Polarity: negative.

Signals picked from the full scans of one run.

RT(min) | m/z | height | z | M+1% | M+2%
6.77 | 661.255 | 3.6e1 | - | - | -
6.78 | 929.375 | 4.5e1 | - | - | -
6.78 | 1234.529 | 2.8e1 | - | - | -
6.80 | 365.121 | 2.7e1 | - | - | -
6.82 | 481.134 | 7.7e1 | 1 | 32 | -
6.84 | 588.241 | 3.5e1 | - | - | -
6.84 | 602.266 | 2.9e1 | - | - | -
6.85 | 619.262 | 4.9e1 | 1 | 43 | -
6.85 | 663.250 | 3.0e1 | - | - | -
6.87 | 631.244 | 6.2e1 | 1 | 48 | -
6.87 | 691.265 | 4.1e1 | - | - | -
6.87 | 587.256 | 3.1e1 | - | - | -
6.89 | 659.252 | 3.3e1 | - | - | -
6.89 | 161.894 | 3.3e1 | - | - | -
6.90 | 675.267 | 3.2e1 | - | - | -
6.92 | 146.900 | 3.2e1 | - | - | -
6.92 | 650.284 | 2.6e1 | - | - | -
6.99 | 689.249 | 7.8e1 | 1 | 44 | -
7.04 | 620.252 | 5.7e1 | - | - | -
7.06 | 773.301 | 6.0e1 | - | - | -
7.07 | 674.163 | 3.9e1 | - | - | -
7.07 | 1234.532 | 3.2e1 | - | - | -
7.09 | 618.245 | 5.5e2 | 1 | 37 | -
7.09 | 586.220 | 7.0e1 | 1 | 34 | -
7.09 | 156.895 | 3.8e1 | - | - | -
7.12 | 1233.516 | 4.2e1 | 1 | 63 | -
7.16 | 773.310 | 5.6e1 | 1 | 50 | -
7.16 | 689.241 | 2.7e1 | - | - | -
7.18 | 205.123 | 5.8e1 | - | - | -
7.18 | 707.292 | 4.5e1 | - | - | -
7.18 | 249.114 | 4.4e1 | - | - | -
7.36 | 160.892 | 5.7e1 | - | - | -
7.41 | 645.263 | 2.8e1 | - | - | -
7.53 | 707.296 | 4.9e1 | 1 | 44 | -
7.55 | 162.893 | 6.9e1 | - | - | -
7.65 | 569.241 | 3.9e1 | - | - | -
7.67 | 159.894 | 4.4e1 | - | - | -
7.70 | 164.892 | 2.7e1 | - | - | -
7.75 | 144.893 | 2.9e1 | - | - | -
7.81 | 164.894 | 3.2e1 | - | - | -
7.89 | 600.237 | 3.6e1 | - | - | -
7.94 | 646.237 | 4.8e1 | - | - | -
8.03 | 158.893 | 2.8e1 | - | - | -
8.23 | 158.893 | 3.8e1 | - | - | -
8.42 | 164.896 | 3.3e1 | - | - | -
8.55 | 156.897 | 3.7e1 | - | - | -
8.55 | 161.895 | 3.4e1 | - | - | -
8.60 | 164.893 | 3.7e1 | - | - | -
8.66 | 146.898 | 2.8e1 | - | - | -
8.94 | 161.893 | 3.3e1 | - | - | -
9.03 | 200.892 | 2.9e1 | - | - | -
9.15 | 158.894 | 3.3e1 | - | - | -
9.32 | 100.968 | 9.5e1 | - | - | -
9.49 | 200.896 | 3.0e1 | - | - | -
9.76 | 164.893 | 3.3e1 | - | - | -
9.76 | 156.896 | 3.1e1 | - | - | -
9.98 | 200.895 | 3.2e1 | - | - | -
10.07 | 144.891 | 2.7e1 | - | - | -
10.08 | 156.894 | 2.8e1 | - | - | -
10.27 | 160.895 | 3.5e1 | - | - | -
10.36 | 159.893 | 3.1e1 | - | - | -
10.37 | 100.934 | 3.3e1 | - | - | -
10.65 | 200.892 | 3.4e1 | - | - | -
11.09 | 160.894 | 3.2e1 | - | - | -
11.41 | 100.931 | 2.6e1 | - | - | -
11.80 | 160.892 | 3.1e1 | - | - | -
11.94 | 164.894 | 2.6e1 | - | - | -
11.97 | 159.894 | 2.6e1 | - | - | -
11.99 | 162.892 | 3.9e1 | - | - | -
12.02 | 160.892 | 3.1e1 | - | - | -
12.07 | 100.936 | 2.9e1 | - | - | -
12.53 | 162.893 | 3.5e1 | - | - | -
12.62 | 200.892 | 3.9e1 | - | - | -
12.69 | 485.284 | 9.8e1 | - | - | -
12.74 | 486.291 | 3.4e1 | - | - | -
12.77 | 486.283 | 3.5e1 | - | - | -
13.23 | 100.936 | 2.8e1 | - | - | -
13.43 | 100.933 | 3.7e1 | - | - | -
13.65 | 100.933 | 4.9e1 | - | - | -
13.93 | 162.894 | 3.0e1 | - | - | -
14.06 | 162.892 | 2.9e1 | - | - | -
14.18 | 200.893 | 4.8e1 | - | - | -
14.52 | 160.891 | 2.6e1 | - | - | -
14.59 | 822.525 | 2.9e1 | - | - | -
14.91 | 200.892 | 2.7e1 | - | - | -
14.96 | 240.867 | 2.8e1 | - | - | -
15.00 | 161.894 | 3.6e1 | - | - | -
15.02 | 158.893 | 2.8e1 | - | - | -
15.02 | 156.897 | 2.7e1 | - | - | -
15.10 | 164.895 | 3.1e1 | - | - | -
15.10 | 353.199 | 2.8e1 | - | - | -
15.12 | 117.927 | 4.6e1 | - | - | -
15.12 | 485.282 | 2.9e1 | - | - | -
15.12 | 144.894 | 2.7e1 | - | - | -
15.19 | 485.289 | 2.9e1 | - | - | -
15.24 | 116.926 | 2.2e2 | - | - | -
15.24 | 925.237 | 3.2e1 | - | - | -
15.25 | 162.894 | 6.2e1 | - | - | -
15.25 | 159.894 | 4.3e1 | - | - | -
15.32 | 146.899 | 3.3e1 | - | - | -
15.37 | 161.894 | 3.1e1 | - | - | -
15.41 | 925.236 | 3.3e1 | - | - | -
15.47 | 158.897 | 2.9e1 | - | - | -
15.58 | 161.892 | 3.2e1 | - | - | -
15.58 | 158.894 | 3.1e1 | - | - | -
15.61 | 156.894 | 3.6e1 | - | - | -
15.63 | 160.894 | 5.0e1 | - | - | -
15.64 | 713.181 | 4.6e1 | - | - | -
15.64 | 144.894 | 2.9e1 | - | - | -
15.70 | 925.225 | 4.5e1 | - | - | -
15.76 | 164.895 | 3.1e1 | - | - | -
15.80 | 146.898 | 3.1e1 | - | - | -
15.80 | 123.903 | 2.7e1 | - | - | -
15.87 | 960.602 | 3.7e1 | - | - | -
15.88 | 485.281 | 3.0e1 | - | - | -
15.90 | 926.232 | 2.7e1 | - | - | -
15.95 | 134.896 | 2.8e1 | - | - | -
15.98 | 160.893 | 3.3e1 | - | - | -
16.07 | 178.844 | 3.4e1 | - | - | -
16.17 | 713.175 | 3.5e1 | - | - | -
16.22 | 925.215 | 3.8e1 | 1 | 70 | -
16.26 | 162.896 | 3.3e1 | - | - | -
16.29 | 199.851 | 4.4e1 | - | - | -
16.29 | 113.927 | 3.3e1 | - | - | -
16.36 | 117.925 | 5.9e1 | - | - | -
16.38 | 234.821 | 2.8e1 | - | - | -
16.38 | 485.290 | 2.8e1 | - | - | -
16.41 | 162.892 | 3.1e1 | - | - | -
16.44 | 101.933 | 3.5e1 | - | - | -
16.44 | 184.866 | 2.9e1 | - | - | -
16.56 | 383.708 | 5.9e1 | - | - | -
16.61 | 201.858 | 3.7e1 | - | - | -
16.68 | 384.704 | 2.7e1 | - | - | -
16.73 | 182.990 | 2.8e1 | - | - | -
16.83 | 201.855 | 2.8e1 | - | - | -
16.99 | 113.926 | 3.5e1 | - | - | -
17.00 | 115.919 | 4.2e2 | - | - | -
17.00 | 100.933 | 2.0e2 | 1 | 15 | -
17.00 | 184.863 | 2.9e1 | - | - | -
17.00 | 162.896 | 2.8e1 | - | - | -
17.00 | 325.186 | 2.7e1 | - | - | -
17.02 | 199.850 | 6.3e1 | - | - | -
17.06 | 925.242 | 3.7e1 | - | - | -
17.07 | 926.228 | 3.0e1 | - | - | -
17.23 | 200.858 | 1.2e2 | - | - | -
17.24 | 101.934 | 3.3e1 | - | - | -
17.36 | 713.174 | 2.8e1 | - | - | -
17.45 | 925.226 | 4.2e1 | - | - | -
17.48 | 293.176 | 7.7e1 | - | - | -
17.52 | 182.988 | 3.9e1 | - | - | -
17.53 | 713.183 | 2.8e1 | - | - | -
17.57 | 293.180 | 7.9e1 | - | - | -
17.57 | 144.883 | 3.0e1 | - | - | -
17.60 | 925.227 | 3.6e1 | - | - | -
17.63 | 167.878 | 4.4e1 | - | - | -
17.65 | 485.280 | 3.7e1 | - | - | -
17.69 | 169.876 | 3.6e1 | - | - | -
17.70 | 160.911 | 8.6e1 | - | - | -
17.70 | 158.914 | 7.7e1 | - | - | -
17.70 | 452.921 | 4.3e1 | - | - | -
17.70 | 588.894 | 3.6e1 | - | - | -
17.72 | 316.946 | 7.5e1 | - | - | -
17.72 | 520.905 | 4.8e1 | - | - | -
17.72 | 384.935 | 4.4e1 | - | - | -
17.74 | 112.985 | 1.7e2 | - | - | -
17.74 | 248.960 | 9.1e1 | - | - | -
17.75 | 158.911 | 7.4e1 | - | - | -
17.84 | 146.897 | 4.5e1 | - | - | -
17.86 | 420.793 | 4.5e1 | - | - | -
17.89 | 103.921 | 7.1e1 | - | - | -
17.91 | 527.703 | 3.8e1 | - | - | -
17.91 | 529.697 | 3.1e1 | - | - | -
17.91 | 639.623 | 2.9e1 | - | - | -
17.92 | 218.867 | 4.8e1 | - | - | -
17.92 | 391.781 | 4.2e1 | - | - | -
17.92 | 537.714 | 4.0e1 | - | - | -
17.92 | 274.858 | 3.0e1 | - | - | -
17.92 | 733.577 | 2.8e1 | - | - | -
17.94 | 307.855 | 1.4e2 | - | - | -
17.94 | 102.950 | 1.0e2 | - | - | -
17.94 | 217.858 | 7.2e1 | - | - | -
17.94 | 453.789 | 4.9e1 | - | - | -
17.94 | 263.865 | 4.8e1 | - | - | -
17.94 | 539.703 | 4.2e1 | - | - | -
17.94 | 174.876 | 3.7e1 | - | - | -
17.96 | 424.778 | 6.7e1 | - | - | -
17.96 | 262.859 | 5.8e1 | - | - | -
17.96 | 498.711 | 4.6e1 | - | - | -
17.96 | 646.639 | 3.8e1 | - | - | -
17.96 | 395.780 | 3.7e1 | - | - | -
17.96 | 122.970 | 3.1e1 | - | - | -
17.96 | 613.632 | 2.9e1 | - | - | -
17.97 | 352.851 | 1.5e2 | - | - | -
17.97 | 146.938 | 1.1e2 | - | - | -
17.97 | 541.709 | 7.9e1 | - | - | -
17.97 | 217.863 | 6.8e1 | - | - | -
17.97 | 173.871 | 5.2e1 | - | - | -
17.97 | 687.633 | 3.1e1 | - | - | -
17.99 | 190.928 | 9.1e1 | - | - | -
17.99 | 334.782 | 5.3e1 | - | - | -
17.99 | 190.878 | 3.9e1 | - | - | -
18.01 | 566.640 | 3.9e1 | - | - | -
18.04 | 307.783 | 4.6e1 | - | - | -
18.04 | 422.734 | 3.9e1 | - | - | -
18.04 | 332.758 | 2.7e1 | - | - | -
18.06 | 146.898 | 5.2e1 | - | - | -
18.06 | 335.767 | 3.3e1 | - | - | -
18.06 | 426.748 | 3.1e1 | - | - | -
18.06 | 569.647 | 3.0e1 | - | - | -
18.08 | 564.645 | 3.1e1 | - | - | -
18.09 | 307.787 | 5.4e1 | - | - | -
18.11 | 302.785 | 6.2e1 | - | - | -
18.11 | 379.753 | 4.0e1 | - | - | -
18.11 | 218.827 | 3.2e1 | - | - | -
18.11 | 300.785 | 3.2e1 | - | - | -
18.11 | 357.717 | 2.8e1 | - | - | -
18.11 | 408.710 | 2.7e1 | - | - | -
18.11 | 714.570 | 2.7e1 | - | - | -
18.11 | 517.618 | 2.6e1 | - | - | -
18.13 | 159.894 | 8.0e1 | - | - | -
18.13 | 306.784 | 6.9e1 | - | - | -
18.13 | 305.785 | 6.0e1 | - | - | -
18.13 | 158.892 | 6.0e1 | - | - | -
18.13 | 308.785 | 5.7e1 | - | - | -
18.13 | 303.785 | 4.7e1 | - | - | -
18.13 | 450.685 | 4.0e1 | - | - | -
18.13 | 190.883 | 3.2e1 | - | - | -
18.13 | 333.764 | 2.8e1 | - | - | -
18.14 | 304.789 | 7.6e1 | - | - | -
18.14 | 360.719 | 3.5e1 | - | - | -
18.14 | 143.901 | 3.1e1 | - | - | -
18.18 | 144.896 | 3.7e1 | - | - | -
18.18 | 357.710 | 2.7e1 | - | - | -
18.20 | 156.894 | 8.1e1 | - | - | -
18.20 | 447.689 | 3.3e1 | - | - | -
18.20 | 142.896 | 2.7e1 | - | - | -
18.20 | 453.683 | 2.6e1 | - | - | -
18.23 | 305.789 | 5.9e1 | - | - | -
18.25 | 217.862 | 2.9e1 | - | - | -
18.26 | 301.788 | 2.9e1 | - | - | -
18.30 | 307.790 | 4.5e1 | - | - | -
18.37 | 307.781 | 4.2e1 | - | - | -
18.40 | 308.787 | 4.9e1 | - | - | -
18.40 | 302.787 | 4.6e1 | - | - | -
18.45 | 248.939 | 4.9e1 | - | - | -
18.54 | 307.786 | 3.4e1 | - | - | -
18.57 | 246.939 | 3.0e1 | - | - | -
18.59 | 310.787 | 2.7e1 | - | - | -
18.60 | 250.942 | 4.3e1 | - | - | -
18.69 | 306.786 | 4.1e1 | - | - | -
18.71 | 247.941 | 2.7e1 | - | - | -
18.74 | 302.781 | 3.8e1 | - | - | -
18.81 | 156.896 | 5.1e1 | - | - | -
18.81 | 146.897 | 3.6e1 | - | - | -
18.86 | 308.789 | 2.9e1 | - | - | -
18.93 | 305.787 | 3.3e1 | - | - | -
18.99 | 159.894 | 5.3e1 | - | - | -
18.99 | 156.894 | 4.4e1 | - | - | -
19.01 | 146.900 | 2.7e1 | - | - | -
19.23 | 304.787 | 3.3e1 | - | - | -
